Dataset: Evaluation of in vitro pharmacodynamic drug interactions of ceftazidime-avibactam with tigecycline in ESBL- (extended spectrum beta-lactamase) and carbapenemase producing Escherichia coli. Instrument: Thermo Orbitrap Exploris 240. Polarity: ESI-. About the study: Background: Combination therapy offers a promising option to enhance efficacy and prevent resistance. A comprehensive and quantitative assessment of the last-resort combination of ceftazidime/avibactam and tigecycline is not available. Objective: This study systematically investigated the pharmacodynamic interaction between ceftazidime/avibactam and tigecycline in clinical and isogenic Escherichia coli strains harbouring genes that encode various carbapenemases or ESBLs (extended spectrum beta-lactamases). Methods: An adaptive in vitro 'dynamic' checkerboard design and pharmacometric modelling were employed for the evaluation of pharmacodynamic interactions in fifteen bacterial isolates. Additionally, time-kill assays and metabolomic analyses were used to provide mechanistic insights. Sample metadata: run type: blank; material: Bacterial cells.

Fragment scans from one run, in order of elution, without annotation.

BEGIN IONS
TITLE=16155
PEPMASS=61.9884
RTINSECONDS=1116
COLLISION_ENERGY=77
45.994 7
61.988 100
END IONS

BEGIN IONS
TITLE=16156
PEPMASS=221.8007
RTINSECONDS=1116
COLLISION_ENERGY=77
61.988 15
123.902 100
159.887 12
221.801 13
END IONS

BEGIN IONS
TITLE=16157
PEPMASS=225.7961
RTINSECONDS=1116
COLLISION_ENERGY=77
61.988 4
123.902 20
125.900 100
127.898 30
225.797 19
END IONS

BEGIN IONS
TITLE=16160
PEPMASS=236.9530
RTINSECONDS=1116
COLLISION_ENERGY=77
99.926 35
114.936 77
116.928 100
134.867 9
136.863 15
147.947 9
192.890 9
END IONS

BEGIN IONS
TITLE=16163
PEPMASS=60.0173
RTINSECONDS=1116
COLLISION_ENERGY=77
59.985 2
60.017 100
END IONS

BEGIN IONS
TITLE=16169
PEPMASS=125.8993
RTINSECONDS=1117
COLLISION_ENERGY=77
51.061 1
81.424 1
83.394 1
107.874 2
125.900 100
END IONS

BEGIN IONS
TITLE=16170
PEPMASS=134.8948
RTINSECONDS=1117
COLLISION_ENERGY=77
99.926 15
134.894 100
END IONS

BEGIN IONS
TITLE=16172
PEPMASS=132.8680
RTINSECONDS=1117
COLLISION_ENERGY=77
65.015 3
106.041 1
132.868 100
END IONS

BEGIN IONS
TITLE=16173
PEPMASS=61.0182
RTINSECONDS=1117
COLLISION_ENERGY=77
51.903 1
61.018 100
END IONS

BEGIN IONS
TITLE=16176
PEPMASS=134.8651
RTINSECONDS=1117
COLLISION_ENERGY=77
96.052 1
99.926 2
134.866 100
END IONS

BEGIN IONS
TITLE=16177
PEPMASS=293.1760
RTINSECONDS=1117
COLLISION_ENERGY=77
71.014 9
86.903 4
106.041 6
192.116 7
194.973 9
220.147 44
221.155 100
236.105 54
274.881 8
280.140 4
END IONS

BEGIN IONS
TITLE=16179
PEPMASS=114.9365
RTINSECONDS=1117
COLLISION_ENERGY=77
71.050 2
73.041 10
97.932 3
114.936 100
END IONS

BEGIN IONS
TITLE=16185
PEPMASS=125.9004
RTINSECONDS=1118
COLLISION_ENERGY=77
59.111 1
88.556 1
95.100 1
125.900 100
END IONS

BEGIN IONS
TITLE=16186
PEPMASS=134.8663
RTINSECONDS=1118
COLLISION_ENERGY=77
99.926 2
134.866 100
END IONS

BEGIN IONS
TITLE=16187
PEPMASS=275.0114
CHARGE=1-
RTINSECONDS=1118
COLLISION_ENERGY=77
66.855 6
71.219 6
97.732 6
106.041 100
150.611 6
183.567 6
END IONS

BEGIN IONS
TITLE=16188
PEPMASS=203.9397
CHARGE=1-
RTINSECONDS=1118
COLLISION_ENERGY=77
65.015 5
106.041 100
114.937 52
125.900 7
203.940 10
END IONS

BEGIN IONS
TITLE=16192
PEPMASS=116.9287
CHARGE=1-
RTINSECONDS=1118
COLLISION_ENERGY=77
90.009 2
99.926 44
116.928 100
END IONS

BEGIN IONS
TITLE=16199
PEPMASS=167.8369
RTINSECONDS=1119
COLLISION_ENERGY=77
132.868 100
167.837 17
END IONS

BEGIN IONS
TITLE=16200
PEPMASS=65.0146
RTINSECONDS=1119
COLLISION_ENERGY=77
49.944 1
65.015 100
END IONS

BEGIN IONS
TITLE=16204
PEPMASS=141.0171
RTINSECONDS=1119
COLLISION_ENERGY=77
59.014 100
110.108 3
136.899 3
END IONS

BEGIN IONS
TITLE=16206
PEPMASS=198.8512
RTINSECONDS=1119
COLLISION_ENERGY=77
47.978 8
61.988 16
136.863 100
END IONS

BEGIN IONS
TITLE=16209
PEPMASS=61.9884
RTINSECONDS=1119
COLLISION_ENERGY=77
45.994 8
61.988 100
END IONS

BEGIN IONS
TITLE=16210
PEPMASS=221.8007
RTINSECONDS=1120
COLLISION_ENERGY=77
61.989 12
123.902 100
159.887 11
221.801 12
END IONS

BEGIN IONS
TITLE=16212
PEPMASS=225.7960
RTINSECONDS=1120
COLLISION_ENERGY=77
61.989 5
123.902 23
125.900 100
127.898 20
225.797 16
END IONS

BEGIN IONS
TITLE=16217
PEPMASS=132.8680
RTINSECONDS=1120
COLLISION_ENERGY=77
41.015 1
65.015 2
91.030 1
106.041 2
132.868 100
END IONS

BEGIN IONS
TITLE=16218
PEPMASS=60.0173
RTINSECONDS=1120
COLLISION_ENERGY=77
59.014 1
59.985 3
60.017 100
END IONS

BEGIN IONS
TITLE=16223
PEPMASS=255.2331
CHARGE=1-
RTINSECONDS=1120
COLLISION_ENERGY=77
53.847 3
255.233 100
END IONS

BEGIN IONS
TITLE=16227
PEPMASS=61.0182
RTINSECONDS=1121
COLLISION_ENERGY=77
61.018 100
END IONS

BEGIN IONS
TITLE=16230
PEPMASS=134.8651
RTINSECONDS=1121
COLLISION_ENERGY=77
52.933 1
56.942 1
99.926 2
134.866 100
END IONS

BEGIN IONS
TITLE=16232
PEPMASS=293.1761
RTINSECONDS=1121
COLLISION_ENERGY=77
50.075 3
71.014 6
96.960 5
103.948 4
106.042 8
129.985 3
192.116 5
194.973 8
210.010 4
220.147 44
221.155 100
236.106 50
274.881 5
293.174 4
END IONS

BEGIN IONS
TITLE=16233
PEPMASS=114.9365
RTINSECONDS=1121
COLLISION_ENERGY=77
41.999 3
59.952 2
64.995 2
73.041 6
97.932 2
114.936 100
END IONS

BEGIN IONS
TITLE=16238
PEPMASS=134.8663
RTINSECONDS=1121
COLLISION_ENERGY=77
55.059 1
99.926 3
134.866 100
END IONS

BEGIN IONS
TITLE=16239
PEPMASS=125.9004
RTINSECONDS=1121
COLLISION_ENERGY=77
46.693 1
64.164 1
71.777 1
79.873 2
101.583 1
102.644 1
110.511 1
115.167 1
118.467 1
125.900 100
END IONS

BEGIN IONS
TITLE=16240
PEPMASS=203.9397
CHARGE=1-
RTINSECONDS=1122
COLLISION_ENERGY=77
99.852 5
106.041 100
114.937 70
123.902 7
125.901 10
203.940 8
END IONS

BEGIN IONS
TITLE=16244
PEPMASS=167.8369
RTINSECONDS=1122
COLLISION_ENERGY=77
132.868 100
167.837 12
END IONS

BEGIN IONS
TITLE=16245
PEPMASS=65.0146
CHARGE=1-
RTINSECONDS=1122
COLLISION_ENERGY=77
64.007 5
65.015 100
END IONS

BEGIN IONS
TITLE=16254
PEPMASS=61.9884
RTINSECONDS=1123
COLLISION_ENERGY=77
45.994 8
61.988 100
END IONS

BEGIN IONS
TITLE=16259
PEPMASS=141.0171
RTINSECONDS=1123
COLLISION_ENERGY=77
45.037 4
59.014 100
67.998 4
99.056 4
118.850 4
END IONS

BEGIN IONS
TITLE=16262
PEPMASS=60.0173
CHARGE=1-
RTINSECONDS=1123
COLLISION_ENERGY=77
59.985 2
60.017 100
END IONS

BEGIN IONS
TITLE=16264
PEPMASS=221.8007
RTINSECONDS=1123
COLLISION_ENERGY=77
61.988 16
123.902 100
159.887 10
221.801 17
END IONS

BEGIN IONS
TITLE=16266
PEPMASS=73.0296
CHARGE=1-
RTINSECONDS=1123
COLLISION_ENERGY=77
63.092 4
73.030 100
END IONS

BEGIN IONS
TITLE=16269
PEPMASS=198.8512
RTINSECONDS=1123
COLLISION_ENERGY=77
46.928 10
61.989 16
136.863 100
END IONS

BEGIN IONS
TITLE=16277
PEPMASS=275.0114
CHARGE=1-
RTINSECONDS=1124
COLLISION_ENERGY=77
106.041 100
231.202 9
246.959 8
258.286 8
END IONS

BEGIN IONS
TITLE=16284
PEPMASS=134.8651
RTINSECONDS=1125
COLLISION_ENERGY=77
59.922 1
99.926 2
134.866 100
END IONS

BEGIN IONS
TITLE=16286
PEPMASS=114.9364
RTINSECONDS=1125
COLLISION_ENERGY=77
41.999 2
73.041 11
97.932 3
105.863 2
114.936 100
END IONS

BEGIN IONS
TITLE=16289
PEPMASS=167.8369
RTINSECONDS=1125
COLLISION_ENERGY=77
132.868 100
167.837 17
END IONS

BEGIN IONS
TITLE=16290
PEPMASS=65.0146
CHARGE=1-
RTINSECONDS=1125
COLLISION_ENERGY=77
64.007 3
65.015 100
END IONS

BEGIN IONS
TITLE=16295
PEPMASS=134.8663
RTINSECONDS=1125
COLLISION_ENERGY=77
65.015 1
93.046 1
99.926 1
134.866 100
END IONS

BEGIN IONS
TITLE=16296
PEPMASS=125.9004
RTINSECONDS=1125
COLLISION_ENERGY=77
44.348 2
52.352 2
125.900 100
END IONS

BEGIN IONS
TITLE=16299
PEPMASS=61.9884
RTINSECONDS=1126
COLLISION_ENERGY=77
45.994 10
61.988 100
END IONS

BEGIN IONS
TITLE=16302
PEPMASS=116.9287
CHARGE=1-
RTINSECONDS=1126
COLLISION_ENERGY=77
56.231 1
57.688 1
90.009 4
99.926 40
116.928 100
END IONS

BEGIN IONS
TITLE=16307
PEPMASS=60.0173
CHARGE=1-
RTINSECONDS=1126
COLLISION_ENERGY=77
59.985 4
60.017 100
END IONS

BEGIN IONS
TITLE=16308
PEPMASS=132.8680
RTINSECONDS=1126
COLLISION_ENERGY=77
41.999 1
58.081 1
65.015 1
91.030 1
106.041 1
132.868 100
END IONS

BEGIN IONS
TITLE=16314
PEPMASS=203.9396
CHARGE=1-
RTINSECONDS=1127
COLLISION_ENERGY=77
106.041 100
114.936 51
123.902 7
125.901 6
203.939 12
END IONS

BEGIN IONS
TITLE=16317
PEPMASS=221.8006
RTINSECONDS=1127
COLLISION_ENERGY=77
61.989 15
123.902 100
159.887 11
221.801 12
END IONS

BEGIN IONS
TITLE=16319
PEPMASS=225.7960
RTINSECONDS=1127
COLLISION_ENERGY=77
61.989 3
84.010 3
123.902 24
125.900 100
127.898 25
163.882 6
225.796 21
END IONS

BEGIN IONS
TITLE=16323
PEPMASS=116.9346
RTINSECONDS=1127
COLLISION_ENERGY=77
90.010 8
99.926 100
END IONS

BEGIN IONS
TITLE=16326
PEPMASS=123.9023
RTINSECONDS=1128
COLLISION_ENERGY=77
41.015 9
50.075 1
82.030 2
82.041 6
123.902 100
END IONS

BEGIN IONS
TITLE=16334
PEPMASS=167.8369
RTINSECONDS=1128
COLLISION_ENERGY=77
132.868 100
167.837 17
END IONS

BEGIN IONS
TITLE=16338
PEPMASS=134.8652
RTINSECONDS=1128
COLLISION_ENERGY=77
65.999 1
99.926 2
134.866 100
END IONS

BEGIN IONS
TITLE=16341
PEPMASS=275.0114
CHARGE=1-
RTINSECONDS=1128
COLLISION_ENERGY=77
52.184 28
73.552 30
75.607 26
106.041 100
END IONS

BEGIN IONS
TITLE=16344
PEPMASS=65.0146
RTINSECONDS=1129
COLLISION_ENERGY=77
64.007 5
65.015 100
END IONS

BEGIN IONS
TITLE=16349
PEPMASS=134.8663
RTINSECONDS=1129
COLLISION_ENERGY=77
54.064 1
56.059 1
99.926 2
130.858 1
134.866 100
END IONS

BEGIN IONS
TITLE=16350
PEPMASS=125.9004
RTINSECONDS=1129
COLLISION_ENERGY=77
51.599 2
73.549 1
118.541 1
125.900 100
END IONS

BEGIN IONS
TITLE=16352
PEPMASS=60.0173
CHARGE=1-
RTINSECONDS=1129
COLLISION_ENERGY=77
59.985 3
60.017 100
END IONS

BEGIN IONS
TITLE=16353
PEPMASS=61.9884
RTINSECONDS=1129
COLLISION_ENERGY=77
45.994 8
61.988 100
END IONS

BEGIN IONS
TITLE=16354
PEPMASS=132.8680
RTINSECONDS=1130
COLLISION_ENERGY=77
41.015 1
41.999 1
57.919 1
65.015 3
106.041 2
132.868 100
END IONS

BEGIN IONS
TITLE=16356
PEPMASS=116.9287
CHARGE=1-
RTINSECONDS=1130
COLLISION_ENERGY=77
90.009 2
99.926 38
116.928 100
END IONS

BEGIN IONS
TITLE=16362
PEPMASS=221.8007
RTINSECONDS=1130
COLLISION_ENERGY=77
61.988 19
123.902 100
159.887 8
221.800 14
END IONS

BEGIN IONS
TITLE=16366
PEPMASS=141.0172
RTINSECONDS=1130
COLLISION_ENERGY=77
46.214 4
46.995 3
59.014 100
62.266 4
END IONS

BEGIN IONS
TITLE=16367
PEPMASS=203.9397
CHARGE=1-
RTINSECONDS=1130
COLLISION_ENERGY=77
106.041 100
110.941 6
114.937 56
125.900 6
203.941 12
END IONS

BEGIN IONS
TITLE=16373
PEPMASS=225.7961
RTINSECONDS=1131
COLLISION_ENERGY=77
123.902 23
125.900 100
127.898 22
225.797 12
END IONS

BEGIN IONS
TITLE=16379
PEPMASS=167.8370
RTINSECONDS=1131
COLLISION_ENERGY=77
132.868 100
167.837 18
END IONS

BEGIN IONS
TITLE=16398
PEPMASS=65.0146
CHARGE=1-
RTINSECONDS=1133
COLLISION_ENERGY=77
64.007 5
65.015 100
END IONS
